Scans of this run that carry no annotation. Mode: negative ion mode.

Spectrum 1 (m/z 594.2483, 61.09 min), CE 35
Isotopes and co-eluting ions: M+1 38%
| m/z | rel. int. |
|---|---|
| 272.0893 | 100 |
| 321.3287 | 70 |
| 576.1622 | 26 |
| 562.3042 | 23 |
| 254.1361 | 18 |
| 544.5578 | 5 |
| 210.2328 | 4 |
| 307.1889 | 3 |
| 465.4106 | 3 |
| 288.9981 | 2 |
| 576.9574 | 2 |
| 566.0635 | 2 |
| 339.3591 | 2 |

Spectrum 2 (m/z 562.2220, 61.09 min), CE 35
| m/z | rel. int. |
|---|---|
| 272.2112 | 100 |
| 269.1534 | 74 |
| 518.3055 | 50 |
| 275.2806 | 45 |
| 544.2293 | 43 |
| 254.1106 | 42 |
| 431.2686 | 26 |
| 500.2676 | 22 |
| 528.4897 | 18 |
| 210.0982 | 18 |
| 286.1210 | 13 |
| 307.1996 | 13 |
| 418.2025 | 12 |
| 305.9747 | 11 |

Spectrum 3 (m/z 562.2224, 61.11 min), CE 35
| m/z | rel. int. |
|---|---|
| 272.1745 | 100 |
| 269.1215 | 72 |
| 275.2501 | 48 |
| 544.3990 | 40 |
| 518.3224 | 38 |
| 254.1386 | 33 |
| 289.2177 | 29 |
| 307.1823 | 21 |
| 484.3532 | 14 |
| 543.7559 | 13 |
| 372.3546 | 13 |
| 500.3184 | 13 |
| 210.0847 | 13 |
| 443.1892 | 13 |

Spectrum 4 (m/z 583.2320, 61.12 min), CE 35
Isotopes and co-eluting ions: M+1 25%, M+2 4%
| m/z | rel. int. |
|---|---|
| 253.0575 | 100 |
| 225.0015 | 21 |
| 271.0458 | 18 |
| 565.2713 | 10 |
| 306.1620 | 5 |
| 209.0509 | 4 |

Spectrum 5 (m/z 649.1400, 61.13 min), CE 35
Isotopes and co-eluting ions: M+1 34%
| m/z | rel. int. |
|---|---|
| 605.1954 | 100 |
| 519.0293 | 8 |
| 631.2164 | 8 |
| 543.3602 | 6 |
| 563.0690 | 5 |
| 498.2149 | 4 |
| 607.3115 | 4 |
| 602.8518 | 4 |
| 491.1755 | 3 |
| 386.3167 | 3 |
| 472.7101 | 3 |
| 384.3905 | 3 |
| 272.3101 | 3 |
| 373.9634 | 2 |

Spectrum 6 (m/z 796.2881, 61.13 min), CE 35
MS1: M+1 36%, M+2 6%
| m/z | rel. int. |
|---|---|
| 779.2665 | 100 |
| 780.3980 | 75 |
| 669.3976 | 22 |
| 504.1576 | 19 |
| 668.2977 | 17 |
| 486.3341 | 15 |
| 540.4352 | 10 |
| 762.2646 | 10 |
| 378.1706 | 9 |
| 735.4305 | 8 |
| 254.1541 | 8 |
| 470.2490 | 8 |
| 539.6026 | 8 |
| 761.3777 | 7 |

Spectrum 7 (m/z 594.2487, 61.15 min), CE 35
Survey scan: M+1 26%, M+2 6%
| m/z | rel. int. |
|---|---|
| 321.1609 | 100 |
| 272.1777 | 98 |
| 336.1009 | 28 |
| 254.0307 | 27 |
| 576.1544 | 26 |
| 210.1853 | 12 |
| 465.2847 | 10 |
| 544.3848 | 8 |
| 289.1233 | 7 |
| 179.0058 | 7 |
| 498.4711 | 6 |
| 562.2464 | 6 |
| 575.4044 | 4 |
| 550.4543 | 4 |

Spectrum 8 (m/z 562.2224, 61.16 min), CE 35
| m/z | rel. int. |
|---|---|
| 272.1835 | 100 |
| 269.0756 | 61 |
| 518.2811 | 49 |
| 275.1854 | 44 |
| 254.1490 | 32 |
| 289.2942 | 27 |
| 544.2089 | 24 |
| 307.2615 | 13 |
| 179.0190 | 13 |
| 484.4825 | 10 |
| 431.2106 | 8 |
| 333.2018 | 8 |
| 355.2402 | 8 |
| 418.4366 | 8 |

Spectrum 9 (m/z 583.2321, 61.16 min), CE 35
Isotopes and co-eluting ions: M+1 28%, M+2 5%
| m/z | rel. int. |
|---|---|
| 253.1365 | 100 |
| 225.0996 | 17 |
| 271.0403 | 17 |
| 565.2246 | 7 |
| 209.0553 | 5 |
| 304.2109 | 4 |
| 272.1982 | 4 |
| 306.2195 | 3 |
| 564.4898 | 2 |
| 537.1977 | 2 |
| 454.4467 | 2 |

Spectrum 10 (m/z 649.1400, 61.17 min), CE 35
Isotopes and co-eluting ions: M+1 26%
| m/z | rel. int. |
|---|---|
| 605.1821 | 100 |
| 631.4820 | 9 |
| 399.1814 | 6 |
| 506.3779 | 5 |
| 568.3594 | 5 |
| 630.5657 | 4 |
| 612.9717 | 4 |
| 272.0395 | 3 |
| 520.4786 | 3 |
| 606.0351 | 3 |
| 383.6539 | 2 |
| 510.4371 | 2 |

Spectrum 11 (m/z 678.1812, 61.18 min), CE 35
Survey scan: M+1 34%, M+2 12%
| m/z | rel. int. |
|---|---|
| 306.0610 | 100 |
| 598.2375 | 30 |
| 659.9970 | 21 |
| 303.2018 | 14 |
| 254.1850 | 9 |
| 288.3315 | 6 |
| 374.3140 | 6 |
| 631.6218 | 5 |
| 634.3708 | 5 |
| 632.4553 | 5 |
| 272.2562 | 5 |
| 642.1151 | 5 |
| 647.3419 | 4 |
| 223.0535 | 4 |

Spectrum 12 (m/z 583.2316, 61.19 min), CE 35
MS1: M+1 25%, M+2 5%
| m/z | rel. int. |
|---|---|
| 253.0326 | 100 |
| 271.1111 | 20 |
| 225.1064 | 16 |
| 565.1223 | 6 |
| 539.2608 | 3 |
| 209.0996 | 3 |
| 306.1572 | 2 |
| 272.1348 | 2 |
| 521.3043 | 2 |

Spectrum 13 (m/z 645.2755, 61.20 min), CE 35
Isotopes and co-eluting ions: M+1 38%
| m/z | rel. int. |
|---|---|
| 601.4523 | 100 |
| 419.3419 | 2 |

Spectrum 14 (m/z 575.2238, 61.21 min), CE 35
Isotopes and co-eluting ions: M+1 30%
| m/z | rel. int. |
|---|---|
| 401.3377 | 100 |
| 498.4774 | 17 |
| 499.4304 | 4 |
| 497.5831 | 3 |
| 530.9230 | 3 |

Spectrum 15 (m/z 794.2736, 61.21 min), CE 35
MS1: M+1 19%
| m/z | rel. int. |
|---|---|
| 776.2679 | 100 |
| 665.3448 | 58 |
| 504.2492 | 42 |
| 536.1285 | 38 |
| 472.3146 | 35 |
| 750.3159 | 26 |
| 323.0908 | 23 |
| 486.3130 | 22 |
| 518.2761 | 20 |
| 375.2849 | 19 |
| 452.2498 | 18 |
| 502.2629 | 14 |
| 613.3882 | 12 |
| 408.2083 | 12 |

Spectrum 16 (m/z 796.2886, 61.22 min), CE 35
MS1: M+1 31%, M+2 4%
| m/z | rel. int. |
|---|---|
| 780.3268 | 100 |
| 504.3291 | 41 |
| 779.4890 | 29 |
| 540.1251 | 24 |
| 486.2122 | 19 |
| 378.2415 | 17 |
| 669.3046 | 13 |
| 668.3591 | 10 |
| 746.3351 | 10 |
| 375.4049 | 9 |
| 417.2956 | 9 |
| 470.1180 | 8 |
| 452.4044 | 6 |
| 442.2401 | 5 |

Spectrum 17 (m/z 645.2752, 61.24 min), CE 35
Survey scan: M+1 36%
| m/z | rel. int. |
|---|---|
| 601.4371 | 100 |

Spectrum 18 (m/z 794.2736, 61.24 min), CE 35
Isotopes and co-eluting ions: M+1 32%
| m/z | rel. int. |
|---|---|
| 776.4660 | 100 |
| 665.2623 | 81 |
| 536.1996 | 70 |
| 504.3068 | 27 |
| 775.8510 | 27 |
| 750.4874 | 27 |
| 502.2483 | 24 |
| 486.0945 | 22 |
| 452.2081 | 22 |
| 323.2463 | 21 |
| 375.0956 | 20 |
| 647.1201 | 18 |
| 518.1393 | 18 |
| 472.3130 | 17 |

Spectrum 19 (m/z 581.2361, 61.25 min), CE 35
| m/z | rel. int. |
|---|---|
| 272.0587 | 100 |
| 308.2141 | 85 |
| 307.1681 | 70 |
| 537.2936 | 56 |
| 273.1697 | 52 |
| 563.3851 | 42 |
| 306.3782 | 40 |
| 254.1224 | 40 |
| 253.0370 | 34 |
| 255.1697 | 18 |
| 485.2339 | 15 |
| 452.2779 | 15 |
| 519.2733 | 14 |
| 304.2326 | 13 |

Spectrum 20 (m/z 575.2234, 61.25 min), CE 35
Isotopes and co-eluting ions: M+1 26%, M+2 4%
| m/z | rel. int. |
|---|---|
| 401.2982 | 100 |
| 498.2891 | 11 |
| 357.3397 | 3 |
| 499.4135 | 2 |

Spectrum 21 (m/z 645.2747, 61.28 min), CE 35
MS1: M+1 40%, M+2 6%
| m/z | rel. int. |
|---|---|
| 601.4395 | 100 |
| 419.2651 | 4 |
| 449.0828 | 2 |
| 615.2163 | 2 |

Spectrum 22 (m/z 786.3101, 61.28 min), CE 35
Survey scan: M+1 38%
| m/z | rel. int. |
|---|---|
| 636.3948 | 100 |
| 306.0505 | 42 |
| 754.3379 | 31 |
| 560.3552 | 10 |
| 315.3312 | 9 |
| 254.1901 | 7 |
| 456.1047 | 5 |
| 750.2490 | 4 |
| 504.2214 | 3 |
| 764.2762 | 3 |
| 288.2334 | 3 |
| 732.0153 | 3 |
| 588.4291 | 3 |
| 272.2058 | 2 |

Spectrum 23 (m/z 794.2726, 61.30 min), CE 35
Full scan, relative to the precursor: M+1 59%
| m/z | rel. int. |
|---|---|
| 536.2444 | 100 |
| 776.2368 | 82 |
| 631.5693 | 42 |
| 504.2542 | 40 |
| 665.3983 | 31 |
| 518.2650 | 30 |
| 750.3777 | 24 |
| 502.1805 | 22 |
| 375.1517 | 19 |
| 486.2235 | 18 |
| 452.2784 | 16 |
| 632.5868 | 15 |
| 470.1368 | 14 |
| 323.1658 | 13 |

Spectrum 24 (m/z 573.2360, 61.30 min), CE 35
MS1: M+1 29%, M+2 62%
| m/z | rel. int. |
|---|---|
| 497.3442 | 100 |
| 529.2991 | 49 |
| 477.4278 | 4 |
| 531.3751 | 4 |
| 502.4399 | 4 |
| 498.0276 | 4 |
| 513.3062 | 4 |
| 429.4045 | 4 |
| 453.2496 | 4 |
| 556.3262 | 3 |
| 485.3411 | 3 |
| 541.2695 | 3 |
| 277.2538 | 3 |
| 545.1485 | 3 |

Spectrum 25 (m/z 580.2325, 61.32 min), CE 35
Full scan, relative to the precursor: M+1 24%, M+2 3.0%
| m/z | rel. int. |
|---|---|
| 272.1619 | 100 |
| 307.1509 | 77 |
| 563.4168 | 68 |
| 308.1719 | 61 |
| 254.0648 | 50 |
| 273.1751 | 35 |
| 485.3015 | 20 |
| 253.0383 | 18 |
| 210.1557 | 18 |
| 255.1556 | 17 |
| 306.2755 | 17 |
| 562.3751 | 16 |
| 549.3875 | 15 |
| 179.0628 | 13 |

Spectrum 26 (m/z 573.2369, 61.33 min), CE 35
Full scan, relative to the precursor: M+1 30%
| m/z | rel. int. |
|---|---|
| 529.2906 | 100 |
| 497.3573 | 67 |
| 487.3491 | 16 |
| 555.3463 | 12 |
| 369.2426 | 10 |
| 426.2762 | 6 |
| 499.5319 | 6 |
| 485.3781 | 6 |
| 443.3709 | 5 |
| 454.2935 | 4 |
| 235.2530 | 4 |
| 306.0881 | 4 |
| 497.9685 | 3 |
| 393.2910 | 3 |

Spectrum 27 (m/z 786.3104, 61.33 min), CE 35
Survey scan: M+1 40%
| m/z | rel. int. |
|---|---|
| 636.2878 | 100 |
| 306.2010 | 55 |
| 754.2366 | 25 |
| 315.2725 | 15 |
| 560.3112 | 12 |
| 768.3873 | 9 |
| 740.0883 | 7 |
| 742.4574 | 7 |
| 606.1464 | 7 |
| 767.3696 | 6 |
| 456.0203 | 5 |
| 455.1349 | 5 |
| 426.0098 | 5 |
| 751.9775 | 4 |

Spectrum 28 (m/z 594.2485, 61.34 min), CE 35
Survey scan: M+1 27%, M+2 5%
| m/z | rel. int. |
|---|---|
| 336.1906 | 100 |
| 321.2261 | 94 |
| 272.1819 | 87 |
| 254.0560 | 58 |
| 576.2548 | 53 |
| 577.1365 | 50 |
| 337.2172 | 43 |
| 322.2447 | 41 |
| 551.1689 | 38 |
| 442.2530 | 32 |
| 306.1464 | 26 |
| 273.1524 | 24 |
| 533.3269 | 22 |
| 302.1727 | 17 |

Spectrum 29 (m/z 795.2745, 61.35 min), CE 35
| m/z | rel. int. |
|---|---|
| 536.1674 | 100 |
| 632.5513 | 89 |
| 776.4037 | 75 |
| 537.2648 | 50 |
| 633.4684 | 37 |
| 518.1421 | 36 |
| 504.2539 | 36 |
| 777.4079 | 35 |
| 631.6491 | 32 |
| 665.3098 | 28 |
| 502.4919 | 24 |
| 614.3628 | 19 |
| 666.3867 | 18 |
| 505.2599 | 16 |

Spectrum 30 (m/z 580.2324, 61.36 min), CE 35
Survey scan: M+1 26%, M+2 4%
| m/z | rel. int. |
|---|---|
| 272.1859 | 100 |
| 307.2847 | 64 |
| 254.0406 | 46 |
| 562.1427 | 24 |
| 306.1400 | 14 |
| 304.1195 | 11 |
| 179.0450 | 11 |
| 451.2438 | 8 |
| 210.0674 | 8 |
| 355.2101 | 7 |
| 433.2870 | 5 |
| 332.2997 | 5 |
| 536.3339 | 5 |
| 289.2280 | 4 |

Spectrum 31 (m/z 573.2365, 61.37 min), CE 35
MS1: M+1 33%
| m/z | rel. int. |
|---|---|
| 497.3467 | 100 |
| 529.2358 | 70 |
| 527.3502 | 22 |
| 555.2676 | 21 |
| 475.3653 | 10 |
| 467.3837 | 10 |
| 473.9413 | 8 |
| 535.4536 | 7 |
| 444.8565 | 6 |
| 487.4294 | 6 |
| 272.0788 | 6 |
| 546.9863 | 6 |
| 505.3482 | 6 |
| 205.1321 | 6 |

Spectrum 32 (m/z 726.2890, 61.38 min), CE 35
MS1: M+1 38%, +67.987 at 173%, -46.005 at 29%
| m/z | rel. int. |
|---|---|
| 468.2552 | 100 |
| 306.0557 | 63 |
| 378.2096 | 14 |
| 564.3835 | 11 |
| 254.0186 | 9 |
| 272.0580 | 9 |
| 707.2706 | 7 |
| 708.3539 | 6 |
| 288.2049 | 5 |
| 376.2874 | 5 |
| 450.2644 | 5 |
| 360.2158 | 4 |
| 447.2666 | 4 |
| 682.3948 | 3 |

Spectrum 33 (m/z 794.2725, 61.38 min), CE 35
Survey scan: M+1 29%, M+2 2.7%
| m/z | rel. int. |
|---|---|
| 632.4250 | 100 |
| 536.2482 | 30 |
| 633.5826 | 21 |
| 631.4379 | 21 |
| 777.4534 | 20 |
| 537.2305 | 18 |
| 751.3256 | 14 |
| 776.3226 | 13 |
| 570.3528 | 10 |
| 504.2149 | 9 |
| 674.3416 | 8 |
| 666.4308 | 8 |
| 503.3020 | 7 |
| 452.2258 | 7 |

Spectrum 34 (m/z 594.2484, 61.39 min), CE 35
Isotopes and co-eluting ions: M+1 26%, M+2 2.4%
| m/z | rel. int. |
|---|---|
| 272.0934 | 100 |
| 321.1957 | 86 |
| 336.1484 | 73 |
| 337.1450 | 56 |
| 254.1016 | 45 |
| 577.3849 | 35 |
| 551.2824 | 35 |
| 499.1439 | 35 |
| 322.0276 | 33 |
| 442.4205 | 24 |
| 531.2628 | 24 |
| 548.7413 | 21 |
| 273.1323 | 19 |
| 576.4839 | 18 |

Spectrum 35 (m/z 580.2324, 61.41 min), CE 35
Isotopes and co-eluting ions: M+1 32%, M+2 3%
| m/z | rel. int. |
|---|---|
| 272.0475 | 100 |
| 307.2360 | 50 |
| 254.1385 | 30 |
| 562.1921 | 18 |
| 536.4339 | 14 |
| 179.0771 | 10 |
| 304.1457 | 8 |
| 306.0727 | 7 |
| 373.0958 | 6 |
| 451.5320 | 5 |
| 210.1589 | 5 |
| 245.2337 | 4 |
| 233.0455 | 4 |
| 432.8018 | 4 |

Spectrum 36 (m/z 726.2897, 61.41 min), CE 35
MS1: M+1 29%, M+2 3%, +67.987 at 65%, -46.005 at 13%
| m/z | rel. int. |
|---|---|
| 468.2093 | 100 |
| 306.0905 | 71 |
| 378.2429 | 15 |
| 564.2379 | 11 |
| 288.0907 | 6 |
| 636.3284 | 6 |
| 450.2382 | 5 |
| 272.1383 | 4 |
| 254.0544 | 4 |
| 376.2426 | 4 |
| 407.9368 | 3 |
| 358.2576 | 3 |
| 449.1313 | 3 |
| 707.7380 | 3 |

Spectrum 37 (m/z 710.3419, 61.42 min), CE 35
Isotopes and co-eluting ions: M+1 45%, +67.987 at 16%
| m/z | rel. int. |
|---|---|
| 306.1779 | 100 |
| 692.1218 | 80 |
| 546.2856 | 68 |
| 272.0330 | 49 |
| 691.0842 | 37 |
| 666.4186 | 26 |
| 621.5975 | 26 |
| 254.0988 | 26 |
| 545.4580 | 25 |
| 378.2322 | 22 |
| 634.1721 | 21 |
| 536.6400 | 20 |
| 450.4226 | 17 |
| 370.4425 | 16 |

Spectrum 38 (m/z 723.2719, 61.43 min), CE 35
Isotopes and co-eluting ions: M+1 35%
| m/z | rel. int. |
|---|---|
| 447.1800 | 100 |
| 705.4193 | 63 |
| 403.2520 | 46 |
| 626.2864 | 37 |
| 704.6017 | 21 |
| 594.5937 | 19 |
| 359.2144 | 18 |
| 473.1202 | 16 |
| 446.3062 | 15 |
| 627.3696 | 14 |
| 608.4205 | 14 |
| 434.2482 | 13 |
| 429.0744 | 13 |
| 275.3196 | 11 |

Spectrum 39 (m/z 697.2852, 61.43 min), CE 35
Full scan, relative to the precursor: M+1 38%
| m/z | rel. int. |
|---|---|
| 511.3374 | 100 |
| 679.4337 | 8 |
| 568.5364 | 8 |
| 653.6258 | 8 |
| 678.7975 | 8 |
| 436.5291 | 6 |
| 651.3170 | 5 |
| 306.0786 | 5 |
| 666.7166 | 5 |
| 675.5518 | 5 |
| 467.1288 | 5 |
| 652.9769 | 4 |
| 535.3214 | 4 |
| 607.3685 | 4 |

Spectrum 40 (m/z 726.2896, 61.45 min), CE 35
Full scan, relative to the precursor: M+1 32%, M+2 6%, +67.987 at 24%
| m/z | rel. int. |
|---|---|
| 468.1328 | 100 |
| 306.1374 | 75 |
| 378.1610 | 20 |
| 564.3134 | 11 |
| 272.1890 | 9 |
| 450.3133 | 7 |
| 288.1713 | 7 |
| 254.1722 | 6 |
| 376.2770 | 6 |
| 636.1971 | 5 |
| 360.1919 | 4 |
| 358.2504 | 3 |
| 708.3106 | 3 |
| 707.3780 | 2 |

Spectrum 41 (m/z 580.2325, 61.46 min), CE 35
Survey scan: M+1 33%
| m/z | rel. int. |
|---|---|
| 272.1182 | 100 |
| 307.2729 | 70 |
| 254.0918 | 55 |
| 562.1617 | 38 |
| 179.1306 | 24 |
| 304.1738 | 14 |
| 536.2299 | 12 |
| 306.1564 | 10 |
| 484.3405 | 7 |
| 289.2105 | 7 |
| 451.3855 | 7 |
| 288.2152 | 7 |
| 433.2261 | 6 |
| 331.6744 | 6 |

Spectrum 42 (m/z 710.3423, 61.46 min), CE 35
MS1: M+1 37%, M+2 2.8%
| m/z | rel. int. |
|---|---|
| 306.1460 | 100 |
| 691.4378 | 31 |
| 692.3464 | 27 |
| 666.3194 | 18 |
| 254.3096 | 15 |
| 288.0602 | 14 |
| 648.4359 | 14 |
| 632.1975 | 12 |
| 546.1087 | 12 |
| 307.1674 | 10 |
| 452.1197 | 9 |
| 417.2659 | 7 |
| 687.1471 | 7 |
| 524.0182 | 7 |

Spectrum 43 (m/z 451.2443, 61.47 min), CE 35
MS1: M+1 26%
| m/z | rel. int. |
|---|---|
| 299.1578 | 100 |
| 433.2353 | 58 |
| 241.0900 | 16 |
| 434.3428 | 15 |
| 144.9855 | 11 |
| 281.0833 | 8 |
| 375.2494 | 8 |
| 223.2258 | 7 |
| 282.2317 | 4 |
| 407.3950 | 4 |
| 357.3200 | 4 |
| 419.1539 | 3 |
| 267.1581 | 3 |
| 401.4355 | 3 |

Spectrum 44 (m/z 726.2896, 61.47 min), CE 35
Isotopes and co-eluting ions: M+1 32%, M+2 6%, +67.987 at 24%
| m/z | rel. int. |
|---|---|
| 468.1899 | 100 |
| 306.1177 | 70 |
| 378.1786 | 19 |
| 469.2131 | 17 |
| 564.1956 | 15 |
| 272.1349 | 9 |
| 450.2576 | 8 |
| 307.1908 | 6 |
| 254.1536 | 5 |
| 376.2336 | 5 |
| 636.3222 | 4 |
| 708.2054 | 4 |
| 379.0740 | 4 |
| 288.1479 | 3 |

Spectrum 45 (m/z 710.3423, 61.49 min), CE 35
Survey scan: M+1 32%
| m/z | rel. int. |
|---|---|
| 306.1436 | 100 |
| 546.2735 | 44 |
| 692.4246 | 38 |
| 545.4100 | 24 |
| 563.8670 | 20 |
| 666.4216 | 18 |
| 691.3863 | 16 |
| 678.6893 | 12 |
| 690.4750 | 11 |
| 343.9904 | 8 |
| 492.4592 | 8 |
| 675.7147 | 8 |
| 350.3447 | 7 |
| 621.8323 | 7 |

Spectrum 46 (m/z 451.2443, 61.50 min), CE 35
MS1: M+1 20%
| m/z | rel. int. |
|---|---|
| 299.1456 | 100 |
| 433.2219 | 71 |
| 241.0727 | 18 |
| 434.2787 | 13 |
| 145.0923 | 10 |
| 281.1208 | 10 |
| 223.2204 | 7 |
| 375.3337 | 6 |
| 282.1425 | 6 |
| 267.1057 | 5 |
| 357.3411 | 5 |
| 261.2330 | 5 |
| 402.3347 | 3 |
| 407.2984 | 3 |

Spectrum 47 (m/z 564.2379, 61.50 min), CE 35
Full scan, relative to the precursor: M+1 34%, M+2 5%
| m/z | rel. int. |
|---|---|
| 272.1834 | 100 |
| 306.0587 | 73 |
| 254.1597 | 46 |
| 291.1812 | 34 |
| 270.1478 | 26 |
| 269.2100 | 25 |
| 546.3181 | 16 |
| 179.0237 | 12 |
| 210.1345 | 11 |
| 520.3963 | 11 |
| 288.2248 | 9 |
| 432.2367 | 5 |
| 435.3056 | 4 |
| 431.4112 | 3 |

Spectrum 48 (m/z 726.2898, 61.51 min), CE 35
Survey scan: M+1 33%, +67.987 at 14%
| m/z | rel. int. |
|---|---|
| 468.1757 | 100 |
| 306.1268 | 70 |
| 378.1497 | 16 |
| 564.2514 | 11 |
| 469.2182 | 8 |
| 450.2446 | 8 |
| 272.0820 | 7 |
| 307.1737 | 5 |
| 254.1863 | 5 |
| 358.1961 | 4 |
| 376.1206 | 4 |
| 708.3090 | 3 |
| 636.1922 | 3 |
| 288.2053 | 3 |

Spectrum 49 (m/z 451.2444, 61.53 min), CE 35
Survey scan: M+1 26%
| m/z | rel. int. |
|---|---|
| 299.2314 | 100 |
| 433.2380 | 74 |
| 241.1744 | 17 |
| 434.2483 | 13 |
| 145.0576 | 11 |
| 281.1225 | 9 |
| 375.3278 | 7 |
| 223.1537 | 7 |
| 282.0685 | 5 |
| 419.2772 | 5 |
| 357.3797 | 5 |
| 402.3068 | 4 |
| 267.1649 | 3 |
| 407.4237 | 2 |

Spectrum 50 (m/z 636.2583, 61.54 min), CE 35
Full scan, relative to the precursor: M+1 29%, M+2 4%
| m/z | rel. int. |
|---|---|
| 378.1633 | 100 |
| 344.2558 | 10 |
| 360.1534 | 5 |
| 326.1499 | 3 |
| 249.1429 | 2 |

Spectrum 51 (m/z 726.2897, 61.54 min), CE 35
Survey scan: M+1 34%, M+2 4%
| m/z | rel. int. |
|---|---|
| 468.1899 | 100 |
| 306.1890 | 64 |
| 378.2194 | 18 |
| 564.2720 | 12 |
| 469.2682 | 9 |
| 450.2093 | 8 |
| 272.1162 | 6 |
| 254.0923 | 5 |
| 376.1157 | 5 |
| 636.2352 | 5 |
| 360.1227 | 4 |
| 708.3242 | 3 |
| 287.9965 | 3 |
| 358.2166 | 3 |

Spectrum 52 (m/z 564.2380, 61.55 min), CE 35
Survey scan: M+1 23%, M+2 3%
| m/z | rel. int. |
|---|---|
| 272.0974 | 100 |
| 306.1651 | 84 |
| 254.1612 | 63 |
| 270.1901 | 45 |
| 269.1494 | 43 |
| 291.2264 | 28 |
| 546.2892 | 26 |
| 520.3005 | 19 |
| 179.0513 | 16 |
| 432.1287 | 15 |
| 210.1266 | 12 |
| 288.2426 | 8 |
| 435.2738 | 7 |
| 304.1277 | 7 |

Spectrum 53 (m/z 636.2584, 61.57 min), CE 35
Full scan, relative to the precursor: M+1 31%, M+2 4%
| m/z | rel. int. |
|---|---|
| 378.1566 | 100 |
| 344.2097 | 11 |
| 360.1747 | 4 |
| 249.0909 | 3 |
| 326.1536 | 3 |
| 618.3993 | 2 |

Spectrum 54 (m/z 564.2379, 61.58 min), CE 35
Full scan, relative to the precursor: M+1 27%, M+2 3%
| m/z | rel. int. |
|---|---|
| 272.1643 | 100 |
| 306.1131 | 82 |
| 254.1743 | 55 |
| 270.1534 | 39 |
| 291.1863 | 32 |
| 269.0507 | 31 |
| 546.5461 | 12 |
| 210.1568 | 12 |
| 520.3260 | 11 |
| 179.0676 | 11 |
| 432.2598 | 10 |
| 435.0338 | 10 |
| 288.1514 | 8 |
| 530.2310 | 6 |

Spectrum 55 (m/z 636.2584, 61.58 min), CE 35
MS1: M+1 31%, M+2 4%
| m/z | rel. int. |
|---|---|
| 378.1619 | 100 |
| 379.2088 | 75 |
| 344.2026 | 8 |
| 360.2321 | 6 |
| 619.4206 | 6 |
| 593.4146 | 6 |
| 345.2632 | 5 |
| 361.1710 | 4 |
| 508.2944 | 3 |
| 326.1159 | 3 |
| 215.0322 | 3 |
| 249.1234 | 3 |
| 232.1326 | 3 |
| 618.3754 | 2 |

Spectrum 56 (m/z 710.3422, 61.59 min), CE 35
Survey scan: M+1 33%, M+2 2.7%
| m/z | rel. int. |
|---|---|
| 693.5191 | 100 |
| 306.1191 | 94 |
| 667.1202 | 38 |
| 547.2070 | 31 |
| 648.2604 | 30 |
| 565.4523 | 27 |
| 692.7308 | 24 |
| 624.4136 | 19 |
| 536.3124 | 18 |
| 561.1353 | 18 |
| 583.4249 | 17 |
| 664.8957 | 16 |
| 545.9522 | 14 |
| 543.3170 | 13 |

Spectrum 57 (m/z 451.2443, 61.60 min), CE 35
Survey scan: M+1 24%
| m/z | rel. int. |
|---|---|
| 299.1432 | 100 |
| 434.2296 | 55 |
| 433.2726 | 42 |
| 300.2287 | 42 |
| 241.1527 | 17 |
| 145.0890 | 10 |
| 435.2968 | 9 |
| 281.1638 | 8 |
| 282.2074 | 8 |
| 242.1300 | 7 |
| 223.0890 | 6 |
| 376.2768 | 5 |
| 375.2727 | 4 |
| 402.2938 | 4 |

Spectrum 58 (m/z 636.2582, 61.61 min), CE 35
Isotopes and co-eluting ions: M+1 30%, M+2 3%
| m/z | rel. int. |
|---|---|
| 378.1606 | 100 |
| 344.1162 | 9 |
| 360.2554 | 5 |
| 249.1161 | 3 |
| 326.2258 | 3 |
| 215.0303 | 2 |

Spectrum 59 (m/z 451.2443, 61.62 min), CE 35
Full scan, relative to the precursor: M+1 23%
| m/z | rel. int. |
|---|---|
| 299.1441 | 100 |
| 433.2534 | 45 |
| 434.2752 | 41 |
| 300.1854 | 31 |
| 241.0780 | 15 |
| 145.0520 | 11 |
| 435.3077 | 8 |
| 282.2250 | 7 |
| 375.3084 | 5 |
| 223.1261 | 5 |
| 281.1522 | 5 |
| 376.3676 | 4 |
| 358.3981 | 3 |
| 267.2534 | 3 |

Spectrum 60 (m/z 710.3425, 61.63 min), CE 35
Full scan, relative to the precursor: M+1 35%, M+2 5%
| m/z | rel. int. |
|---|---|
| 665.4426 | 100 |
| 693.2637 | 71 |
| 543.4544 | 48 |
| 209.0486 | 42 |
| 306.1300 | 39 |
| 667.3278 | 32 |
| 240.8418 | 29 |
| 582.1113 | 28 |
| 545.4354 | 28 |
| 511.3928 | 26 |
| 307.1130 | 23 |
| 595.5853 | 20 |
| 592.1777 | 18 |
| 557.3604 | 17 |

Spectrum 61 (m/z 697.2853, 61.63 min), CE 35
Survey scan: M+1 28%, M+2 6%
| m/z | rel. int. |
|---|---|
| 511.3168 | 100 |
| 679.1638 | 7 |
| 653.3839 | 6 |
| 599.2820 | 4 |
| 582.8138 | 4 |
| 614.5451 | 3 |
| 634.9733 | 3 |
| 683.9168 | 3 |
| 576.1372 | 2 |

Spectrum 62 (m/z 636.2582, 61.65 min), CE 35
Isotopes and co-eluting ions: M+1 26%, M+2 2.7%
| m/z | rel. int. |
|---|---|
| 378.1300 | 100 |
| 379.1499 | 85 |
| 344.1802 | 13 |
| 345.1416 | 11 |
| 249.1403 | 5 |
| 619.4506 | 5 |
| 593.3509 | 4 |
| 361.1960 | 4 |
| 508.1780 | 3 |
| 360.1786 | 3 |
| 618.7139 | 2 |
| 326.0972 | 2 |

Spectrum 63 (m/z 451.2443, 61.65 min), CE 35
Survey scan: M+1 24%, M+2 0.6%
| m/z | rel. int. |
|---|---|
| 299.1741 | 100 |
| 433.2515 | 49 |
| 434.2659 | 41 |
| 300.1448 | 29 |
| 241.1631 | 13 |
| 145.0069 | 10 |
| 282.1367 | 8 |
| 281.1619 | 7 |
| 435.2784 | 7 |
| 223.2197 | 6 |
| 267.1628 | 4 |
| 375.2552 | 3 |
| 242.1948 | 3 |
| 402.2533 | 3 |

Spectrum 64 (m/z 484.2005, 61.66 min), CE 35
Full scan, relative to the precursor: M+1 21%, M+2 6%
| m/z | rel. int. |
|---|---|
| 440.2707 | 100 |
| 448.2481 | 16 |
| 255.1744 | 7 |
| 462.4492 | 7 |
| 439.0932 | 6 |
| 445.3518 | 5 |
| 355.2254 | 4 |
| 196.1221 | 4 |
| 376.9604 | 2 |
| 469.2339 | 2 |
| 280.2343 | 2 |
| 447.2329 | 2 |
| 466.3524 | 2 |
| 413.2226 | 2 |

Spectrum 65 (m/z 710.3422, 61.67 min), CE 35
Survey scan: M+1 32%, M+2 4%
| m/z | rel. int. |
|---|---|
| 693.3722 | 100 |
| 306.1807 | 97 |
| 681.2360 | 63 |
| 615.7022 | 54 |
| 571.4893 | 53 |
| 619.5194 | 45 |
| 664.4449 | 42 |
| 381.3945 | 41 |
| 560.3145 | 41 |
| 667.6265 | 40 |
| 399.0659 | 38 |
| 239.1185 | 34 |
| 665.2617 | 28 |
| 625.3832 | 28 |

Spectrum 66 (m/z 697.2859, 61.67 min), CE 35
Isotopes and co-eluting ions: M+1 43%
| m/z | rel. int. |
|---|---|
| 511.4102 | 100 |
| 679.0812 | 16 |
| 679.7292 | 7 |
| 660.9330 | 6 |
| 651.3976 | 6 |
| 601.7618 | 5 |
| 658.5649 | 5 |
| 650.7735 | 5 |
| 653.3708 | 4 |
| 680.6465 | 4 |
| 666.6057 | 3 |
| 593.7350 | 3 |
| 417.0460 | 3 |
| 463.2211 | 3 |

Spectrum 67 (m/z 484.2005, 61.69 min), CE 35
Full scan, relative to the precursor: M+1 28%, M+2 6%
| m/z | rel. int. |
|---|---|
| 440.2639 | 100 |
| 448.2669 | 5 |
| 465.2602 | 5 |
| 466.3452 | 4 |
| 355.0516 | 4 |
| 445.7176 | 4 |
| 438.2011 | 4 |
| 378.1985 | 3 |
| 347.1746 | 2 |
| 245.0855 | 2 |

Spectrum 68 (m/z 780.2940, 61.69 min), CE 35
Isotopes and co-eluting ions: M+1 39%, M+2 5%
| m/z | rel. int. |
|---|---|
| 762.3405 | 100 |
| 504.2601 | 46 |
| 486.3001 | 39 |
| 651.2795 | 20 |
| 417.2513 | 17 |
| 254.1127 | 16 |
| 442.2334 | 15 |
| 728.4340 | 14 |
| 746.3776 | 13 |
| 564.4119 | 8 |
| 452.3167 | 8 |
| 736.5341 | 7 |
| 718.3187 | 6 |
| 399.2831 | 6 |

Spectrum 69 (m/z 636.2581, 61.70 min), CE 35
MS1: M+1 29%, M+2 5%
| m/z | rel. int. |
|---|---|
| 380.1452 | 100 |
| 379.1951 | 38 |
| 378.2739 | 33 |
| 317.2603 | 18 |
| 344.2717 | 10 |
| 306.2552 | 6 |
| 594.3997 | 4 |
| 346.2674 | 4 |
| 560.5314 | 4 |
| 362.2285 | 3 |
| 619.8361 | 3 |
| 509.3876 | 3 |
| 251.1064 | 3 |
| 620.5643 | 2 |

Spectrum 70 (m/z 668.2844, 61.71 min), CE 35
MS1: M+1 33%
| m/z | rel. int. |
|---|---|
| 410.2645 | 100 |
| 358.2705 | 9 |
| 392.2919 | 7 |
| 376.2575 | 5 |
| 232.0881 | 4 |
| 340.2059 | 2 |

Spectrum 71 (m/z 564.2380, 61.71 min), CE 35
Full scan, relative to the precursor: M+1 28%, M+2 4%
| m/z | rel. int. |
|---|---|
| 306.0809 | 100 |
| 307.0770 | 65 |
| 521.4346 | 23 |
| 272.1794 | 21 |
| 469.4043 | 20 |
| 547.1661 | 18 |
| 273.1497 | 17 |
| 479.3342 | 16 |
| 271.1290 | 11 |
| 254.1991 | 9 |
| 193.0670 | 9 |
| 289.0909 | 8 |
| 270.3190 | 8 |
| 291.1539 | 6 |

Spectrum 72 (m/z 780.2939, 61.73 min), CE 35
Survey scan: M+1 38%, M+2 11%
| m/z | rel. int. |
|---|---|
| 762.3239 | 100 |
| 504.2864 | 41 |
| 486.2793 | 30 |
| 651.3552 | 17 |
| 417.2424 | 12 |
| 254.0509 | 9 |
| 470.3338 | 8 |
| 442.2988 | 8 |
| 746.4162 | 7 |
| 452.2704 | 6 |
| 468.3130 | 5 |
| 564.1326 | 5 |
| 408.2368 | 5 |
| 728.3625 | 5 |

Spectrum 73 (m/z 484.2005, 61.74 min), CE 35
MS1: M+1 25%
| m/z | rel. int. |
|---|---|
| 440.3392 | 100 |
| 439.6501 | 25 |
| 448.1891 | 21 |
| 421.3153 | 5 |
| 465.6752 | 3 |
| 412.7790 | 3 |
| 355.0103 | 3 |
| 397.3365 | 3 |
| 220.0173 | 3 |
| 447.5208 | 3 |
| 454.2881 | 3 |
| 466.4396 | 2 |
| 424.3453 | 2 |
| 456.2083 | 2 |

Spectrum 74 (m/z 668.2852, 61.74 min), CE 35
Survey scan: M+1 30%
| m/z | rel. int. |
|---|---|
| 410.1719 | 100 |
| 358.3012 | 9 |
| 392.2139 | 7 |
| 232.1220 | 6 |
| 376.2080 | 5 |
| 340.1969 | 3 |
| 650.2284 | 2 |

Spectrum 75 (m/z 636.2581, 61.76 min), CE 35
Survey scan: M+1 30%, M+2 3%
| m/z | rel. int. |
|---|---|
| 380.2148 | 100 |
| 379.2017 | 45 |
| 317.3084 | 29 |
| 378.1548 | 27 |
| 344.1218 | 10 |
| 306.1436 | 9 |
| 362.2645 | 5 |
| 620.7809 | 4 |
| 594.4565 | 4 |
| 360.1879 | 4 |
| 619.9615 | 4 |
| 327.1673 | 3 |
| 508.9250 | 3 |
| 346.1429 | 3 |

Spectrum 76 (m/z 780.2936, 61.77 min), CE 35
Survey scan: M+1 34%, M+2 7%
| m/z | rel. int. |
|---|---|
| 762.2681 | 100 |
| 504.2270 | 54 |
| 486.1594 | 43 |
| 651.3112 | 14 |
| 417.1533 | 12 |
| 452.2249 | 11 |
| 442.2864 | 10 |
| 470.2076 | 10 |
| 254.0648 | 10 |
| 746.3477 | 9 |
| 468.1301 | 8 |
| 728.2464 | 7 |
| 744.1365 | 7 |
| 736.2058 | 6 |

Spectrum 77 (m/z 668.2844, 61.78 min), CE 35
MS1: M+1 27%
| m/z | rel. int. |
|---|---|
| 410.2416 | 100 |
| 358.2741 | 8 |
| 392.2960 | 7 |
| 232.1049 | 7 |
| 340.2702 | 4 |
| 376.1545 | 3 |
| 650.4348 | 2 |

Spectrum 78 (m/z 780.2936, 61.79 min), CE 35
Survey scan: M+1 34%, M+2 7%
| m/z | rel. int. |
|---|---|
| 763.3098 | 100 |
| 504.2043 | 45 |
| 505.2054 | 40 |
| 762.4376 | 35 |
| 486.2668 | 29 |
| 652.3282 | 14 |
| 442.1686 | 11 |
| 487.1894 | 10 |
| 460.2921 | 10 |
| 651.2822 | 10 |
| 729.2801 | 9 |
| 452.2908 | 9 |
| 737.1308 | 9 |
| 418.3359 | 8 |

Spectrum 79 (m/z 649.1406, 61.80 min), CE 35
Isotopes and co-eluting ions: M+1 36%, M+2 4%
| m/z | rel. int. |
|---|---|
| 605.2470 | 100 |
| 272.2479 | 18 |
| 630.6235 | 12 |
| 343.9738 | 11 |
| 548.2508 | 9 |
| 567.4987 | 9 |
| 603.3676 | 8 |
| 468.4415 | 8 |
| 417.1635 | 8 |
| 617.3774 | 7 |
| 629.8177 | 7 |
| 627.1292 | 6 |
| 622.7213 | 5 |
| 631.5345 | 5 |

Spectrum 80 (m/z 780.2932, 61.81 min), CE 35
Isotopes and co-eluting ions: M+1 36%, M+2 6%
| m/z | rel. int. |
|---|---|
| 763.3629 | 100 |
| 762.4659 | 53 |
| 504.2692 | 30 |
| 486.1695 | 28 |
| 505.1961 | 23 |
| 652.3102 | 23 |
| 487.1926 | 17 |
| 747.4736 | 15 |
| 417.2451 | 14 |
| 452.3199 | 12 |
| 357.3297 | 9 |
| 375.3001 | 8 |
| 254.0625 | 7 |
| 583.2596 | 7 |

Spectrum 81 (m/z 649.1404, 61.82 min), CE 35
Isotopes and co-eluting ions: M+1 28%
| m/z | rel. int. |
|---|---|
| 605.3536 | 100 |
| 343.9644 | 11 |
| 272.1438 | 6 |
| 627.2526 | 6 |
| 603.6748 | 5 |
| 567.1639 | 4 |
| 473.1713 | 3 |
| 477.2530 | 3 |
| 631.5274 | 3 |
| 435.2375 | 3 |
| 447.4411 | 3 |
| 379.3652 | 3 |
| 602.2283 | 2 |

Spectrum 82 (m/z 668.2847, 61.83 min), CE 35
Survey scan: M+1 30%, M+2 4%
| m/z | rel. int. |
|---|---|
| 410.1290 | 100 |
| 411.1957 | 90 |
| 232.1208 | 17 |
| 358.2501 | 17 |
| 359.3159 | 9 |
| 392.4045 | 8 |
| 393.2408 | 7 |
| 314.2554 | 6 |
| 650.7719 | 6 |
| 377.1883 | 5 |
| 651.4291 | 5 |
| 311.1409 | 4 |
| 635.3774 | 4 |
| 649.7751 | 3 |

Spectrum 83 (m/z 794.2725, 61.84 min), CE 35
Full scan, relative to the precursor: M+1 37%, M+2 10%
| m/z | rel. int. |
|---|---|
| 776.2885 | 100 |
| 631.4938 | 58 |
| 665.3273 | 30 |
| 502.3243 | 25 |
| 750.4456 | 16 |
| 470.1813 | 15 |
| 632.6149 | 13 |
| 452.2544 | 13 |
| 323.0512 | 13 |
| 484.2305 | 12 |
| 254.1888 | 10 |
| 578.3096 | 10 |
| 613.6811 | 9 |
| 732.3055 | 8 |

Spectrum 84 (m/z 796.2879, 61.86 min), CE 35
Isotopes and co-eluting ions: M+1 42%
| m/z | rel. int. |
|---|---|
| 778.3163 | 100 |
| 504.2794 | 90 |
| 486.2868 | 64 |
| 777.5599 | 23 |
| 667.3101 | 21 |
| 762.4005 | 17 |
| 744.3251 | 14 |
| 442.3135 | 14 |
| 633.4258 | 12 |
| 470.2214 | 12 |
| 452.1964 | 12 |
| 417.3111 | 10 |
| 254.0764 | 9 |
| 390.3208 | 8 |

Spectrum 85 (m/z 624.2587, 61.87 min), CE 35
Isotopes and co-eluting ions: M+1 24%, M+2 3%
| m/z | rel. int. |
|---|---|
| 306.1844 | 100 |
| 317.3861 | 29 |
| 562.3394 | 12 |
| 606.2559 | 10 |
| 272.1741 | 8 |
| 254.1349 | 7 |
| 288.1203 | 4 |
| 316.7740 | 4 |

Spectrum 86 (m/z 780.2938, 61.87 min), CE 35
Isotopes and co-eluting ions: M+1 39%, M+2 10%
| m/z | rel. int. |
|---|---|
| 763.3661 | 100 |
| 504.2439 | 53 |
| 762.4891 | 46 |
| 486.3198 | 35 |
| 652.2093 | 29 |
| 505.2220 | 28 |
| 417.1597 | 24 |
| 487.2988 | 19 |
| 442.1882 | 18 |
| 747.4162 | 16 |
| 452.0624 | 12 |
| 729.3673 | 11 |
| 254.0780 | 11 |
| 323.2375 | 9 |

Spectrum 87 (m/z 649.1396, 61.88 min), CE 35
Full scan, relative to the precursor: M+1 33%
| m/z | rel. int. |
|---|---|
| 605.2574 | 100 |
| 344.0302 | 20 |
| 345.1640 | 7 |
| 272.1814 | 6 |
| 576.2770 | 5 |
| 619.9991 | 4 |
| 575.1579 | 3 |
| 603.2703 | 3 |
| 631.2261 | 3 |
| 588.2270 | 3 |
| 304.9254 | 3 |
| 560.2475 | 3 |
| 456.4022 | 2 |
| 475.1312 | 2 |

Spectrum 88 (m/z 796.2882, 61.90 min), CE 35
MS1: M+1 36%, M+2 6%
| m/z | rel. int. |
|---|---|
| 778.3044 | 100 |
| 504.1997 | 91 |
| 486.2867 | 43 |
| 762.4543 | 23 |
| 744.2650 | 15 |
| 667.3892 | 14 |
| 442.3131 | 13 |
| 777.5499 | 11 |
| 452.2619 | 11 |
| 417.2320 | 10 |
| 633.3284 | 9 |
| 254.1087 | 6 |
| 734.3598 | 5 |
| 468.2716 | 5 |

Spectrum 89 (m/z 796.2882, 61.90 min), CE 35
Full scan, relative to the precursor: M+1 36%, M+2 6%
| m/z | rel. int. |
|---|---|
| 504.2173 | 100 |
| 778.2866 | 99 |
| 486.2189 | 59 |
| 779.4050 | 45 |
| 762.3589 | 22 |
| 667.3342 | 22 |
| 505.2430 | 20 |
| 417.2216 | 18 |
| 744.2799 | 13 |
| 442.1910 | 13 |
| 763.3732 | 11 |
| 633.3431 | 11 |
| 487.2534 | 9 |
| 452.1920 | 8 |

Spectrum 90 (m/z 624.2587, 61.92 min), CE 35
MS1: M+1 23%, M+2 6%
| m/z | rel. int. |
|---|---|
| 306.2273 | 100 |
| 317.2870 | 48 |
| 562.2803 | 14 |
| 254.1863 | 7 |
| 272.2441 | 7 |
| 288.1625 | 6 |
| 606.3478 | 3 |
| 580.3071 | 3 |

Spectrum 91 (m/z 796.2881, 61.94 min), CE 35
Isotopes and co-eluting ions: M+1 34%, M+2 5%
| m/z | rel. int. |
|---|---|
| 778.2702 | 100 |
| 504.2440 | 84 |
| 486.1735 | 47 |
| 762.3575 | 21 |
| 744.4517 | 20 |
| 667.2657 | 18 |
| 442.2651 | 16 |
| 417.2405 | 10 |
| 633.3671 | 9 |
| 460.2430 | 9 |
| 470.2670 | 9 |
| 452.2482 | 7 |
| 254.1823 | 7 |
| 383.2457 | 6 |

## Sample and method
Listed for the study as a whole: Petroselinum crispum, blank sample
Instrument: LTQ-FT (Thermo Fisher Scientific)
Sample: cultivar: Paramount; treatment: cultivation shelf grown; organism: Petroselinum crispum
Dataset: LC-MS analysis of parsley
Repository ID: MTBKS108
